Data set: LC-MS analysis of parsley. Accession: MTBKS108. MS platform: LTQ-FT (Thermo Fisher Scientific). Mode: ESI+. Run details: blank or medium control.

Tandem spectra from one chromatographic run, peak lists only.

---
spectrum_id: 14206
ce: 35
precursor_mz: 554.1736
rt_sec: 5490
x: [321.3696, 335.2469, 338.2255, 339.3797, 377.2916, 405.2112, 407.3416, 421.3506, 439.3665, 493.3253, 494.8450, 495.5323, 516.2862, 518.2657, 519.4185, 535.3884, 536.2748, 544.5510]
RelativeIntensity: [35.9, 26.8, 21.4, 24.6, 18.0, 18.2, 20.5, 31.6, 21.4, 25.8, 21.5, 25.1, 21.6, 32.6, 19.8, 100.0, 41.4, 36.7]

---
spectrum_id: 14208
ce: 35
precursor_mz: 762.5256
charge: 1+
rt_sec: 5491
x: [267.1802, 305.8973, 374.3668, 378.1448, 457.4739, 472.4254, 509.9175, 530.0204, 674.7502, 685.0432, 688.8634, 702.8683, 705.6960, 716.3185, 726.6755, 731.9126, 744.1713, 745.3975]
RelativeIntensity: [33.7, 61.0, 52.3, 36.4, 35.7, 53.5, 29.2, 39.2, 31.6, 36.8, 42.8, 41.3, 27.0, 56.4, 41.5, 60.0, 100.0, 70.8]

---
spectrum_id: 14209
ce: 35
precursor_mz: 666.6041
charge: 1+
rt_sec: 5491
x: [311.2747, 336.2571, 337.3043, 349.2356, 392.0221, 420.4612, 494.2150, 516.1491, 536.4841, 592.3307, 606.6230, 608.1838, 609.8453, 620.2064, 622.2443, 630.6862, 648.4472, 649.3832]
RelativeIntensity: [15.2, 23.7, 38.1, 23.4, 13.6, 15.4, 13.8, 18.8, 16.7, 36.3, 16.1, 20.2, 19.3, 16.4, 23.1, 27.8, 100.0, 17.3]

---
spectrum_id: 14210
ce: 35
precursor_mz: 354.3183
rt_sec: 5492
x: [295.3032, 313.2952, 330.9894, 336.2427, 337.3281]
RelativeIntensity: [5.4, 100.0, 36.1, 60.0, 3.1]

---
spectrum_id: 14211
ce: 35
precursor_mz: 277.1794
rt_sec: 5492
x: [235.1173]
RelativeIntensity: [100.0]

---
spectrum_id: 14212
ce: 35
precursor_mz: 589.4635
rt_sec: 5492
x: [179.0122, 219.1802, 293.1947, 295.1429, 313.1598, 398.9437, 459.2968, 475.4388, 499.4180, 515.2269, 529.2878, 531.4577, 532.8652, 544.7388, 545.3404, 547.4329, 570.8459, 571.5616]
RelativeIntensity: [8.9, 7.2, 34.6, 7.6, 26.6, 6.1, 30.1, 7.8, 5.3, 36.6, 20.3, 11.8, 6.4, 8.7, 100.0, 9.9, 16.8, 60.5]

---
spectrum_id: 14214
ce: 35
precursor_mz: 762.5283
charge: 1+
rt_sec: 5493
x: [234.2839, 253.2460, 314.1408, 431.2560, 494.4429, 509.0574, 525.1356, 620.5612, 630.3877, 632.6189, 688.3125, 702.6567, 704.0873, 716.4006, 724.0686, 726.2993, 727.1345, 744.7572]
RelativeIntensity: [23.0, 38.3, 44.3, 24.2, 29.3, 17.2, 17.7, 20.8, 19.4, 19.2, 22.8, 46.8, 98.6, 28.6, 19.4, 20.7, 18.8, 100.0]

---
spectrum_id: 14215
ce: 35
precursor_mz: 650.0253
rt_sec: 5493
x: [306.3496, 329.1109, 343.3311, 371.1602, 377.1376, 387.2086, 405.4180, 477.3062, 519.2302, 521.5750, 569.5707, 575.4261, 589.4478, 590.3279, 591.5634, 593.5125, 631.4528, 632.4062]
RelativeIntensity: [17.4, 16.5, 21.0, 34.7, 17.1, 31.7, 18.5, 17.4, 21.5, 18.3, 15.3, 66.9, 81.4, 27.9, 46.6, 29.3, 100.0, 40.6]

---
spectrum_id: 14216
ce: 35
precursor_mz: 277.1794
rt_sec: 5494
x: [235.2512]
RelativeIntensity: [100.0]

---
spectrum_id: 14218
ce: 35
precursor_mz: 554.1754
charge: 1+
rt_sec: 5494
x: [309.3430, 321.2629, 337.0914, 365.2902, 379.3831, 381.2686, 395.2302, 405.3583, 465.3708, 479.3595, 479.9700, 493.2714, 494.4141, 495.3979, 508.3881, 519.0920, 535.2795, 536.3784]
RelativeIntensity: [35.4, 30.8, 19.5, 28.8, 31.2, 28.4, 22.0, 20.6, 39.7, 25.2, 20.8, 46.2, 22.4, 27.3, 23.1, 33.3, 72.7, 100.0]

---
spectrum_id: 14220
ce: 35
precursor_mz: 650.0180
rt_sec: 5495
x: [277.2728, 351.2026, 449.3394, 459.8702, 477.1318, 487.4317, 531.4126, 537.5569, 549.2639, 561.5720, 575.5993, 589.4091, 590.4335, 591.1898, 593.3831, 603.2702, 631.2165, 632.0029]
RelativeIntensity: [16.9, 11.7, 16.2, 12.9, 14.0, 12.6, 16.1, 18.9, 14.4, 21.8, 23.8, 51.8, 17.2, 17.6, 15.2, 12.9, 100.0, 63.9]

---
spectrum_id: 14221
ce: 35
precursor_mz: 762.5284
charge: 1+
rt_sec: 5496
x: [237.1248, 331.1192, 332.1125, 434.0250, 573.1767, 585.7773, 603.3224, 615.0510, 645.8161, 667.3775, 676.5544, 688.3989, 700.5161, 715.5577, 716.5521, 724.2188, 744.3077, 745.4138]
RelativeIntensity: [46.7, 51.5, 72.1, 38.6, 51.9, 38.5, 51.5, 37.4, 53.7, 44.9, 47.1, 38.8, 38.9, 37.4, 35.7, 90.5, 100.0, 53.9]
